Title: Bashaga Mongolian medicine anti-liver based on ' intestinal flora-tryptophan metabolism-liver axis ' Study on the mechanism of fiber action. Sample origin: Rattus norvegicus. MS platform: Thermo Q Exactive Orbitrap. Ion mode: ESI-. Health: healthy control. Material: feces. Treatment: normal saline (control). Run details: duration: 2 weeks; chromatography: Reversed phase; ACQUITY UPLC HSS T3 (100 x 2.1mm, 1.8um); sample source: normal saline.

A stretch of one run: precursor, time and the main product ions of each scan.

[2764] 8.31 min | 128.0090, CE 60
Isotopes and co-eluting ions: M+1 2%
53.7448	77
55.5133	89
58.4101	89
59.6648	96
60.0693	98
69.8901	100
71.7792	93
92.3445	95
93.5668	93
110.5527	98

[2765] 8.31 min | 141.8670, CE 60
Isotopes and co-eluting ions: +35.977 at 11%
61.5910	92
88.3487	100

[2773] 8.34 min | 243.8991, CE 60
61.9869	100
89.9241	3

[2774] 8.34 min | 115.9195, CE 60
99.9244	100
100.9245	4
115.9194	10

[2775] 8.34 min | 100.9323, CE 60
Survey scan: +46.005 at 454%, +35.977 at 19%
61.9556	9
100.9321	100

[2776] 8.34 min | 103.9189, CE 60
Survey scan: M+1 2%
76.9995	44
87.9243	55
94.0362	43
103.9189	100

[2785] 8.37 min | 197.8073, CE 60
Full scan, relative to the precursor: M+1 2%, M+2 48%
61.9869	22
160.8411	30
162.8380	100

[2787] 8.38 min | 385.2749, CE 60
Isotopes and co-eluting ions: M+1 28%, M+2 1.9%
58.9926	71
147.8923	90
174.8303	100
375.2282	88

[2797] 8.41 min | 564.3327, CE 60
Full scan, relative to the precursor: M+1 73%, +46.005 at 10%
60.0717	78
89.8640	74
116.0498	79
144.0449	100

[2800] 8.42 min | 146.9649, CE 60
61.9869	100
87.9239	6

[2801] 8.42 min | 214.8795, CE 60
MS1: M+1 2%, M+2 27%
61.9869	67
80.0374	8
99.9241	13
122.8931	66
130.9159	8
144.0080	100
145.0115	8

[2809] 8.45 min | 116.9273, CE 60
99.9244	100
100.9245	12
116.9272	13

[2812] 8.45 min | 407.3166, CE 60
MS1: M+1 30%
206.0981	100
212.7900	89
240.0282	94
342.9077	90
407.3160	90

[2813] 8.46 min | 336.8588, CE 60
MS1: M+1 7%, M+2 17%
50.3441	20
54.1261	19
68.0457	22
68.8094	24
92.3430	100
301.7402	23

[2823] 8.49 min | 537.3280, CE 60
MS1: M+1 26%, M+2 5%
51.9077	62
78.9576	100
99.0904	88
234.2011	77
250.2962	92
271.9757	74
272.2055	75
276.3047	72
468.3996	84
520.9464	85

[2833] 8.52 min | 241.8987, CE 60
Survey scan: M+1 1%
61.9869	23
103.9189	100

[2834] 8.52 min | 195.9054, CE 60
61.9869	12
74.0038	4
103.9189	44
107.0236	3
135.0708	3
160.8411	100

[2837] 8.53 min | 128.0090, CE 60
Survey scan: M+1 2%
50.7895	74
54.4071	93
54.7349	100
63.6957	91

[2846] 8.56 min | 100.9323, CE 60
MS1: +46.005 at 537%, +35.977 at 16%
99.9244	100
100.9245	8
100.9321	6
100.9594	4

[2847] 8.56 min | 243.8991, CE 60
61.9869	100

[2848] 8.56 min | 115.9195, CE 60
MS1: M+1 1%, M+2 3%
99.9245	100
100.9246	4
115.9194	11

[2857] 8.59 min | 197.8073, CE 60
61.9868	20
84.5791	3
88.7684	3
160.8414	32
162.8381	100

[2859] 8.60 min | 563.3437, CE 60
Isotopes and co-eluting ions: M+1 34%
53.8078	44
56.4455	41
70.0384	43
75.1842	45
80.7723	46
92.3439	100
447.4816	51
521.0181	54

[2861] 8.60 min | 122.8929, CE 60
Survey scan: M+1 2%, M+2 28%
50.5075	67
59.4365	91
62.9129	87
66.3017	73
71.4240	100
72.2562	90
84.5489	90
92.3194	93
92.3437	86

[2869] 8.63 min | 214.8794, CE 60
61.9869	100
75.9636	4
89.1239	4
99.9245	7
116.9275	5
122.8928	88
126.8798	8
144.0078	56
212.0225	6

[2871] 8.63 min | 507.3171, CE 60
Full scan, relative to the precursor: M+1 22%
60.0243	84
78.8958	83
348.8884	95
391.4515	100

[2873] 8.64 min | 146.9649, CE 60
61.9870	100
87.9239	5

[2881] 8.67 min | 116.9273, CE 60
99.9244	100
100.9246	12
116.9271	13

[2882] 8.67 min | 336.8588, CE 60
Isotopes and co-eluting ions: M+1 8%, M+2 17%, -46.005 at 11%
50.0679	51
53.6847	40
54.3557	51
56.8397	51
63.8406	51
92.3408	100
111.8649	59
135.2019	51

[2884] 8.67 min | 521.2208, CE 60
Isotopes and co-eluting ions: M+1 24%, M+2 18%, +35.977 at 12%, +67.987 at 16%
114.9725	100
211.9836	95
336.7787	85

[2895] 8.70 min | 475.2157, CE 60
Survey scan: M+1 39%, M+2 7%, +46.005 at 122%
94.8683	5
99.9244	76
100.9235	5
113.8477	4
115.9194	7
116.9273	100
158.8275	5
193.8601	5
199.8833	6
367.7246	6
369.3380	6

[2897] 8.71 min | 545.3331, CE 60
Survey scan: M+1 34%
55.0175	72
107.0196	89
137.9673	79
192.7850	89
246.0870	90
252.9715	94
447.1205	100

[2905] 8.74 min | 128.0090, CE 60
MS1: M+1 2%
51.7031	37
66.3811	40
80.3565	39
92.3404	62
92.3455	100
104.2208	43
107.9877	44
123.8052	43

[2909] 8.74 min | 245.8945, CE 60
61.9869	100
65.8688	3
82.0248	3
83.1781	4
92.3417	5
95.6496	3
145.3101	3
201.0204	3

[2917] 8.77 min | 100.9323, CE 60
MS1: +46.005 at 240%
99.9244	100
100.9245	9
100.9322	6
100.9594	3

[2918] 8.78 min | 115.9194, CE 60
99.9244	100
100.9245	4
115.9194	11

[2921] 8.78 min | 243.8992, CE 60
61.9869	100

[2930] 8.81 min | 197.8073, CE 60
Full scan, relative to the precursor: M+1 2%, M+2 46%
61.9868	23
100.9631	5
102.0544	5
119.0528	5
160.8409	35
162.8381	100

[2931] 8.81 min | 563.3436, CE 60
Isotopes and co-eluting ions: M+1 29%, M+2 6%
52.4572	43
54.5278	43
56.8214	37
59.0408	45
59.1860	46
69.1427	41
79.7257	45
79.7304	46
88.7488	54
92.3438	100
165.4726	49
167.6254	50

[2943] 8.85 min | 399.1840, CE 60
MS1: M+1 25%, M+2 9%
99.9244	100
100.9320	5
115.9192	20
116.9273	95

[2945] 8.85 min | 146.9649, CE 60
61.9869	100
87.9239	4

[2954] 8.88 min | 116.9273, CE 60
99.9244	100
100.9245	14
116.9272	13

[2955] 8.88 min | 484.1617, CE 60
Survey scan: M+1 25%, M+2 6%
54.9995	5
61.9869	25
99.9244	83
100.9327	7
115.9192	26
116.9273	100
152.9562	7

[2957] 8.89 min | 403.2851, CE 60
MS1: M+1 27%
92.3404	82
92.3450	100
130.6152	58
156.5325	55
176.5582	54
291.0472	58
303.6883	66
370.1378	55

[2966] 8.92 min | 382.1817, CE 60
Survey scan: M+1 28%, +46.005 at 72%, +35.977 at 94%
57.8894	33
73.9952	39
85.8816	41
99.9242	100
131.8743	46
177.1951	52

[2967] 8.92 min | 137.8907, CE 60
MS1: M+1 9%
93.0332	11
99.9244	100
100.9245	37
101.9230	22
101.9287	3
137.8903	11

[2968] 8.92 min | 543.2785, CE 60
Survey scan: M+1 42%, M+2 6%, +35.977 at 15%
70.9892	5
80.9258	6
99.9245	48
100.9321	14
115.9193	100
116.0458	7
116.9272	7
358.7312	8
371.7294	9

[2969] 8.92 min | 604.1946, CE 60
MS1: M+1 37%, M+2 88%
61.9869	5
100.9632	3
110.8467	4
125.8719	100
137.9857	4
157.8622	39
160.8405	5
587.1155	4

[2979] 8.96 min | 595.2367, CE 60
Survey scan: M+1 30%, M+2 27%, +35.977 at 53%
54.0834	35
54.9684	39
57.0671	39
73.0584	38
78.9862	37
90.0157	50
114.0030	51
122.8930	100
305.8203	44
495.1383	53

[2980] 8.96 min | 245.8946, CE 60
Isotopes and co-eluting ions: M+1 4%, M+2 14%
61.9869	100

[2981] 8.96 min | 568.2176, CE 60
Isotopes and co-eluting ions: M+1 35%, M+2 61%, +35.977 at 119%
69.9795	7
121.1247	8
125.8720	100
157.8620	44
332.9545	8

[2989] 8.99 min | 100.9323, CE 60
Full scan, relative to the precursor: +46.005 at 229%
99.9244	100
100.9246	9
100.9322	6
100.9595	2

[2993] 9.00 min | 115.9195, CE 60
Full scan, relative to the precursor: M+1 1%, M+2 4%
99.9244	100
100.9245	4
115.9194	12

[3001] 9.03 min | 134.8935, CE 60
99.9244	100
100.9248	10
134.8935	48

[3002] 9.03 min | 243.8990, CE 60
61.9869	100

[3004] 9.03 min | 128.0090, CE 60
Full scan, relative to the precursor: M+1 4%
60.0698	22
65.8534	22
69.9789	24
73.5281	28
86.7998	24
89.4842	26
92.3393	62
92.3452	100
117.2012	26
121.9694	25

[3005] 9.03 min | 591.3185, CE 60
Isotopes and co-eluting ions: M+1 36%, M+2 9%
50.1003	33
52.7086	23
59.0123	37
63.8676	25
69.7830	24
69.9722	31
71.6501	25
84.8218	28
92.3393	69
92.3453	100
97.2583	30
114.5654	29
437.0648	36
508.6448	32

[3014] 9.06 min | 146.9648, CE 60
61.9869	100
87.9238	4

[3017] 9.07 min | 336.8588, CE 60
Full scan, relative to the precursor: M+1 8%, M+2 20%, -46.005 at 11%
70.0178	79
78.1016	93
90.0591	82
99.9246	100
112.9784	84

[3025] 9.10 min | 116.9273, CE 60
99.9244	100
100.9244	13
116.9272	12

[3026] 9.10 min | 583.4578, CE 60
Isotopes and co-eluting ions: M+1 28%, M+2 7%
58.0108	61
144.1087	100
339.0046	89
345.0125	91
449.3281	92

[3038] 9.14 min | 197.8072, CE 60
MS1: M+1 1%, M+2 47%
61.9868	62
98.8750	10
160.8416	27
162.8382	100

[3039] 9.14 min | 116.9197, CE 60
99.9244	100
100.9245	13

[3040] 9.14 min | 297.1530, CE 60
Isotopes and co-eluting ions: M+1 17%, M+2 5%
74.0944	4
79.9561	11
87.9825	4
119.0489	34
183.0113	100

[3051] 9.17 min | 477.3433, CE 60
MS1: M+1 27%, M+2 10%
53.4460	77
53.9210	63
67.2962	73
92.3442	100
96.9587	93
123.6705	81
185.6363	77
196.5211	71
304.3893	91
318.9464	88

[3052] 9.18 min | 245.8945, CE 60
61.9869	100
92.3428	4

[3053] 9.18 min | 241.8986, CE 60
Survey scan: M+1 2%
50.1083	43
50.7709	55
51.0261	39
57.9442	43
103.9185	100
147.3067	57
190.3361	57
197.2548	56

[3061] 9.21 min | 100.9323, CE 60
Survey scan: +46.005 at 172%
99.9244	100
100.9246	10
100.9322	6
100.9595	2

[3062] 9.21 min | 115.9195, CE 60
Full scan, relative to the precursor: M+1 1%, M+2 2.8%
99.9244	100
100.9245	4
115.9194	13

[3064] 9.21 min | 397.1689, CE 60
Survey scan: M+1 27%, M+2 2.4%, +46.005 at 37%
99.9244	100
114.9981	5
115.9194	13
116.9271	61
119.0434	6
274.0099	7
346.3636	6

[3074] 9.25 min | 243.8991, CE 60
61.9870	100

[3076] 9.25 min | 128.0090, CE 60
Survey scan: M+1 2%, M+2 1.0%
66.2486	47
74.7158	49
92.3439	100
94.4808	59
114.2116	52
121.6228	52
123.3283	61

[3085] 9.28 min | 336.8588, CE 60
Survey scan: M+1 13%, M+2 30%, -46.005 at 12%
53.3876	82
84.1759	92
179.4096	100
228.3384	94

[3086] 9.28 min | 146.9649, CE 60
61.9869	100

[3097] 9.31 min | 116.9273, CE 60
99.9244	100
100.9245	13
116.9271	10

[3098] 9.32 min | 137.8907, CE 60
93.0331	14
99.9244	100
100.9244	27
101.9225	16
137.8905	16

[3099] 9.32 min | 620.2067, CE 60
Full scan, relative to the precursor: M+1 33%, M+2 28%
61.9866	62
88.9146	64
125.8717	73
127.8685	100
156.1230	72
478.8791	74

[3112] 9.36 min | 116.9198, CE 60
99.9244	100
100.9245	14

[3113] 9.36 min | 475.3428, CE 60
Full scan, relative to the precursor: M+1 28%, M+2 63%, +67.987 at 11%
51.0269	62
311.3815	100
406.2231	79
432.0869	82
439.0973	82

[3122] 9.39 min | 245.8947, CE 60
61.9869	100
65.3247	5
79.6593	4
86.4501	4
91.1048	4
92.3430	24
94.2407	4
98.7750	4
116.4951	4
136.1930	4
200.4324	3

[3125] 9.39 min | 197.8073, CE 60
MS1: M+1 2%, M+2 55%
53.9178	19
61.9868	100
160.8414	27
162.8384	89
182.8185	23

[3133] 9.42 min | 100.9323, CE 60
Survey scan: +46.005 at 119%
99.9244	100
100.9246	9
100.9322	6
100.9597	2

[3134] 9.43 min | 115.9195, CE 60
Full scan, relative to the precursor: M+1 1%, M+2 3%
99.9244	100
100.9245	5
115.9194	13

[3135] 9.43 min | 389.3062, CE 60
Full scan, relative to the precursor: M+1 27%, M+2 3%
54.7093	28
62.1461	26
66.0247	34
76.4195	30
92.3402	100
92.3457	70
193.3111	33
208.8223	35
257.8608	37

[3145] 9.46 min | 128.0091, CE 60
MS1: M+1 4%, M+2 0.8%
58.0310	89
67.6198	95
105.3150	100

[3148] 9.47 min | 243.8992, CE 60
61.9870	100

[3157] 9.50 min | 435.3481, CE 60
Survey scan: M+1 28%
161.1399	84
177.1294	82
185.8638	69
435.3459	100

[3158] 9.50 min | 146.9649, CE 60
61.9869	100
87.9239	5

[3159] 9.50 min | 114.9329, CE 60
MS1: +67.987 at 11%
97.9300	8
99.9244	100

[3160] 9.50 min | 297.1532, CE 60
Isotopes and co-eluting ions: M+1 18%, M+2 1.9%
62.9611	5
79.9559	7
119.0488	30
171.0441	5
183.0114	100

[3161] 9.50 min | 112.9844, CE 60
64.0738	3
89.1217	3
96.0831	3
97.9300	100
